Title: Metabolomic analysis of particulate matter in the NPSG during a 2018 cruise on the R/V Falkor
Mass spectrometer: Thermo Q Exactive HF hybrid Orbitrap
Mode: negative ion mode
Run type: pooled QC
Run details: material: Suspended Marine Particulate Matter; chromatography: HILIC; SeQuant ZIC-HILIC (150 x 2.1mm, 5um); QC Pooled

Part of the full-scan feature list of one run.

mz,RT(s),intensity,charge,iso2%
138.066,93,2.4e5,-,-
186.078,93,2.0e5,-,-
114.935,94,5.3e5,-,-
144.964,94,4.5e5,-,-
92.024,94,4.1e5,-,-
293.176,94,2.6e5,-,-
99.019,94,2.3e5,-,-
135.944,94,1.7e5,-,-
96.056,94,1.6e5,-,-
198.078,94,1.3e5,-,-
60.957,95,3.2e5,-,-
185.154,95,2.2e5,-,-
142.962,95,9.0e4,-,-
373.187,96,1.2e5,-,-
130.040,97,3.1e5,-,-
229.144,97,1.7e5,-,-
171.138,98,4.8e5,-,-
275.150,98,1.2e5,-,-
114.935,99,5.1e5,-,-
80.916,99,2.0e5,-,-
654.785,99,1.2e5,-,-
311.169,99,1.2e5,-,-
222.915,99,1.1e5,-,-
209.094,100,4.7e5,-,-
227.370,100,2.1e5,-,-
78.918,100,1.2e5,-,-
172.138,100,2.8e5,-,-
287.114,100,1.3e5,-,-
93.008,100,1.2e5,-,-
173.118,100,9.7e4,-,-
60.870,101,6.0e5,-,-
61.004,101,1.9e5,-,-
165.040,101,1.3e5,-,-
189.113,101,1.1e5,-,-
358.262,102,1.7e5,-,-
548.818,102,1.2e5,-,-
76.990,102,1.2e5,-,-
213.149,103,4.8e5,-,-
374.256,103,1.8e5,-,-
60.974,103,1.8e5,-,-
199.134,103,1.5e5,-,-
85.998,103,1.1e5,-,-
123.044,103,1.1e5,-,-
125.060,103,8.9e4,-,-
201.113,104,2.5e5,-,-
185.118,104,1.1e5,-,-
225.113,104,1.1e5,-,-
336.900,104,8.7e4,-,-
373.250,104,7.5e4,-,-
114.935,105,4.4e5,-,-
61.027,105,2.6e5,-,-
123.901,106,1.5e5,-,-
331.140,106,1.1e5,-,-
159.102,106,1.0e5,-,-
60.870,107,6.3e5,-,-
103.039,107,1.6e5,-,-
303.145,107,1.2e5,-,-
183.102,108,1.5e5,-,-
163.963,108,1.0e5,-,-
377.279,108,1.0e5,-,-
409.867,109,1.8e5,-,-
114.019,109,1.8e5,-,-
242.176,110,3.5e5,-,-
373.187,110,1.2e5,-,-
442.853,110,1.1e5,-,-
247.931,110,9.1e4,-,-
61.027,111,2.5e5,-,-
61.036,111,2.4e5,-,-
138.066,111,1.9e5,-,-
114.935,112,5.6e5,-,-
129.091,112,5.4e5,-,-
121.028,112,1.5e5,-,-
206.937,112,1.1e5,-,-
173.118,113,1.0e5,-,-
227.371,114,1.8e5,-,-
168.004,114,1.4e5,-,-
283.119,114,1.2e5,-,-
213.073,114,1.0e5,-,-
134.972,114,9.5e4,-,-
185.027,114,8.1e4,-,-
130.040,115,2.6e5,-,-
207.012,115,1.9e5,-,-
139.075,115,1.4e5,-,-
260.122,115,1.0e5,-,-
127.075,116,8.9e4,-,-
158.911,117,3.6e5,-,-
160.911,117,2.3e5,-,-
111.044,117,1.4e5,-,-
145.086,117,1.3e5,-,-
117.928,117,1.2e5,-,-
157.015,117,1.1e5,-,-
363.167,117,9.6e4,-,-
311.169,117,8.5e4,-,-
176.843,118,2.7e5,-,-
227.129,118,2.2e5,-,-
180.839,118,1.7e5,-,-
199.133,118,1.3e5,-,-
245.140,118,1.1e5,-,-
287.114,118,1.1e5,-,-
68.013,119,3.8e5,-,-
82.029,119,2.9e5,-,-
241.108,119,1.9e5,-,-
331.140,119,1.3e5,-,-
112.984,119,1.1e5,-,-
462.850,119,1.1e5,-,-
310.878,119,9.9e4,-,-
61.017,120,5.3e5,-,-
60.870,120,4.4e5,-,-
187.097,120,2.9e5,-,-
107.024,120,1.6e5,-,-
515.832,121,1.3e5,-,-
331.177,121,1.2e5,-,-
78.918,121,1.0e5,-,-
171.102,122,3.6e5,-,-
225.113,122,1.4e5,-,-
227.201,122,1.2e5,-,-
329.161,122,1.2e5,-,-
163.076,122,1.0e5,-,-
289.130,123,6.0e5,-,-
291.145,123,3.5e5,-,-
219.123,123,3.2e5,-,-
217.108,123,3.2e5,-,-
237.124,123,3.2e5,-,-
335.172,123,2.4e5,-,-
243.087,123,1.7e5,-,-
227.092,123,1.7e5,-,-
180.033,123,1.3e5,-,-
301.130,123,8.8e4,-,-
123.044,123,8.6e4,-,-
60.869,123,5.6e5,-,-
245.103,123,4.0e5,-,-
201.077,123,3.4e5,-,-
157.086,123,2.8e5,-,-
247.119,123,2.2e5,-,-
169.086,123,2.1e5,-,-
173.118,123,1.7e5,-,-
315.145,123,1.7e5,-,-
199.097,123,1.5e5,-,-
301.166,123,1.1e5,-,-
373.187,123,1.1e5,-,-
143.070,124,3.6e5,-,-
261.135,124,3.1e5,-,-
229.108,124,2.1e5,-,-
131.070,124,1.4e5,-,-
299.150,124,1.3e5,-,-
150.055,124,9.3e4,-,-
203.092,125,4.7e5,-,-
275.150,125,1.3e5,-,-
164.964,125,9.7e4,-,-
263.114,126,1.2e5,-,-
92.020,127,9.2e4,-,-
127.039,128,3.6e5,-,-
222.915,128,1.8e5,-,-
217.072,129,1.1e5,-,-
61.010,130,1.6e5,-,-
181.958,130,1.5e5,-,-
83.049,130,1.3e5,-,-
442.853,130,1.3e5,-,-
185.118,130,8.3e4,-,-
142.962,131,1.5e5,-,-
227.202,131,1.1e5,-,-
82.029,132,5.8e5,-,-
123.055,132,4.7e5,-,-
92.024,132,4.5e5,-,-
105.045,132,4.4e5,-,-
65.997,132,3.8e5,-,-
124.051,132,3.1e5,-,-
186.078,132,2.4e5,-,-
138.066,132,2.1e5,-,-
227.363,132,1.9e5,-,-
114.019,132,1.8e5,-,-
111.019,132,1.4e5,-,-
100.039,132,1.4e5,-,-
99.019,132,1.3e5,-,-
108.019,132,1.2e5,-,-
128.034,132,1.1e5,-,-
177.076,133,3.8e5,-,-
97.065,133,2.9e5,-,-
305.125,133,1.9e5,-,-
101.023,133,1.8e5,-,-
75.993,133,1.6e5,-,-
125.060,133,1.3e5,-,-
78.966,133,7.0e4,-,-
65.013,134,3.5e5,-,-
110.035,134,2.2e5,-,-
178.843,134,1.9e5,-,-
122.035,134,1.8e5,-,-
206.937,134,1.6e5,-,-
263.114,134,1.6e5,-,-
286.923,134,1.6e5,-,-
162.067,134,1.5e5,-,-
89.023,134,1.3e5,-,-
247.119,134,1.3e5,-,-
141.965,134,1.1e5,-,-
144.056,134,1.1e5,-,-
173.045,135,4.6e5,-,-
182.955,135,2.0e5,-,-
60.974,135,1.9e5,-,-
409.867,135,1.9e5,-,-
180.840,135,1.5e5,-,-
205.071,136,5.7e5,-,-
229.144,136,1.3e5,-,-
124.998,136,1.2e5,-,-
219.124,136,1.0e5,-,-
129.055,136,4.8e5,-,-
114.935,136,4.3e5,-,-
515.832,136,2.1e5,-,-
180.033,136,1.3e5,-,-
124.971,136,9.1e4,-,-
60.870,137,6.1e5,-,-
101.060,137,3.3e5,-,-
194.905,137,2.9e5,-,-
61.005,137,1.4e5,-,-
93.000,137,1.1e5,-,-
122.060,137,8.8e4,-,-
60.957,138,2.5e5,-,-
61.036,138,2.1e5,-,-
209.045,138,1.8e5,-,-
495.836,138,1.6e5,-,-
307.140,139,1.5e5,-,-
74.990,140,1.8e5,-,-
128.034,140,1.2e5,-,-
283.907,141,1.0e5,-,-
568.814,141,1.0e5,-,-
156.942,142,1.7e5,-,-
191.093,142,1.2e5,-,-
93.008,142,8.5e4,-,-
114.935,144,5.0e5,-,-
166.050,144,9.0e4,-,-
311.169,144,8.8e4,-,-
138.019,144,7.3e4,-,-
61.010,145,1.4e5,-,-
60.975,145,1.3e5,-,-
213.073,145,1.2e5,-,-
199.134,145,9.3e4,-,-
163.075,145,9.0e4,-,-
222.915,146,1.1e5,-,-
99.019,147,1.8e5,-,-
84.008,147,1.6e5,-,-
95.024,147,1.6e5,-,-
336.328,147,1.0e5,-,-
125.035,148,2.1e5,-,-
103.039,148,1.3e5,-,-
230.936,148,1.1e5,-,-
227.365,149,1.7e5,-,-
117.055,150,1.5e5,-,-
121.028,150,3.3e5,-,-
60.870,151,5.4e5,-,-
61.036,151,2.3e5,-,-
189.942,151,1.3e5,-,-
245.140,151,1.1e5,-,-
227.092,151,9.7e4,-,-
199.097,152,1.4e5,-,-
182.955,152,1.4e5,-,-
568.813,152,1.1e5,-,-
130.040,154,2.6e5,-,-
189.077,154,1.6e5,-,-
229.144,154,1.4e5,-,-
78.918,154,1.1e5,-,-
111.019,154,1.1e5,-,-
65.013,155,5.7e5,-,-
82.040,155,5.3e5,-,-
92.024,155,5.1e5,-,-
68.013,155,4.5e5,-,-
66.009,155,3.9e5,-,-
157.051,155,3.7e5,-,-
227.361,155,2.1e5,-,-
134.071,155,1.4e5,-,-
114.019,155,1.4e5,-,-
61.009,155,1.4e5,-,-
244.906,155,1.3e5,-,-
401.871,155,8.2e4,-,-
495.835,157,1.4e5,-,-
283.907,157,1.2e5,-,-
213.113,157,9.1e4,-,-
60.870,158,5.7e5,-,-
189.113,158,1.1e5,-,-
134.972,158,1.0e5,-,-
117.091,159,1.2e5,-,-
311.169,159,9.7e4,-,-
202.952,159,8.8e4,-,-
60.974,160,1.5e5,-,-
263.114,160,6.8e4,-,-
130.063,161,1.0e5,-,-
310.878,161,9.6e4,-,-
243.087,161,7.8e4,-,-
65.997,162,4.5e5,-,-
100.039,162,1.2e5,-,-
128.034,162,1.1e5,-,-
462.850,162,1.3e5,-,-
154.087,162,9.2e4,-,-
124.990,163,3.7e5,-,-
95.024,163,2.2e5,-,-
824.726,163,1.8e5,-,-
227.201,163,1.6e5,-,-
108.055,163,1.2e5,-,-
169.086,163,1.0e5,-,-
61.027,164,2.8e5,-,-
127.075,164,9.9e4,-,-
389.182,164,8.7e4,-,-
82.040,165,5.1e5,-,-
123.055,165,4.0e5,-,-
86.024,165,3.6e5,-,-
65.013,165,3.2e5,-,-
111.055,165,2.9e5,-,-
124.998,165,1.5e5,-,-
96.056,165,1.3e5,-,-
121.040,165,1.3e5,-,-
120.056,166,6.5e5,-,-
105.045,166,5.5e5,-,-
130.040,166,5.5e5,-,-
159.066,166,5.0e5,-,-
92.024,166,4.3e5,-,-
82.029,166,4.2e5,-,-
171.067,166,4.2e5,-,-
134.035,166,4.0e5,-,-
118.040,166,3.7e5,-,-
148.051,166,3.7e5,-,-
136.051,166,3.6e5,-,-
163.062,166,3.6e5,-,-
150.066,166,3.6e5,-,-
121.051,166,3.2e5,-,-
131.035,166,3.2e5,-,-
186.078,166,3.1e5,-,-
133.051,166,2.7e5,-,-
147.067,166,2.6e5,-,-
122.035,166,2.5e5,-,-
107.024,166,2.4e5,-,-
162.066,166,2.2e5,-,-
125.035,166,2.0e5,-,-
305.125,166,1.4e5,-,-
93.008,166,1.2e5,-,-
61.017,167,4.3e5,-,-
718.762,167,1.2e5,-,-
301.166,167,1.2e5,-,-
275.150,167,1.0e5,-,-
80.916,168,1.5e5,-,-
515.831,169,1.3e5,-,-
205.159,169,1.3e5,-,-
111.044,169,1.1e5,-,-
363.166,169,9.0e4,-,-
303.145,170,1.4e5,-,-
301.129,170,1.3e5,-,-
113.035,170,7.4e4,-,-
227.358,171,1.9e5,-,-
213.073,171,9.3e4,-,-
347.886,172,6.0e5,-,-
60.870,172,5.4e5,-,-
506.833,172,5.3e5,-,-
250.921,172,4.3e5,-,-
303.903,172,4.3e5,-,-
87.008,172,4.2e5,-,-
418.866,172,4.0e5,-,-
204.913,172,3.8e5,-,-
356.885,172,3.5e5,-,-
378.874,172,3.2e5,-,-
352.895,172,3.1e5,-,-
244.906,172,3.1e5,-,-
336.889,172,3.0e5,-,-
286.923,172,2.8e5,-,-
123.901,172,2.4e5,-,-
389.871,172,2.0e5,-,-
189.942,172,1.8e5,-,-
295.907,172,1.8e5,-,-
206.937,172,1.7e5,-,-
75.993,172,1.7e5,-,-
230.936,172,1.6e5,-,-
462.850,172,1.5e5,-,-
141.965,172,1.4e5,-,-
163.963,172,1.3e5,-,-
325.185,172,1.1e5,-,-
299.150,172,8.7e4,-,-
164.964,172,7.8e4,-,-
96.959,173,1.9e5,-,-
401.871,173,1.4e5,-,-
331.140,173,9.3e4,-,-
229.144,173,1.2e5,-,-
61.027,174,2.6e5,-,-
186.113,174,1.5e5,-,-
83.049,174,1.4e5,-,-
119.034,174,1.4e5,-,-
157.086,174,1.1e5,-,-
285.134,174,9.9e4,-,-
202.952,174,8.9e4,-,-
60.870,175,5.6e5,-,-
118.040,175,3.7e5,-,-
60.957,175,2.0e5,-,-
215.165,175,1.2e5,-,-
101.023,175,1.0e5,-,-
151.039,175,1.0e5,-,-
249.098,175,7.4e4,-,-
61.009,176,1.8e5,-,-
60.974,176,1.6e5,-,-
560.876,178,1.6e5,-,-
331.176,178,1.5e5,-,-
205.159,178,9.8e4,-,-
124.998,179,1.4e5,-,-
61.002,180,6.5e5,-,-
117.091,180,1.1e5,-,-
66.009,181,2.2e5,-,-
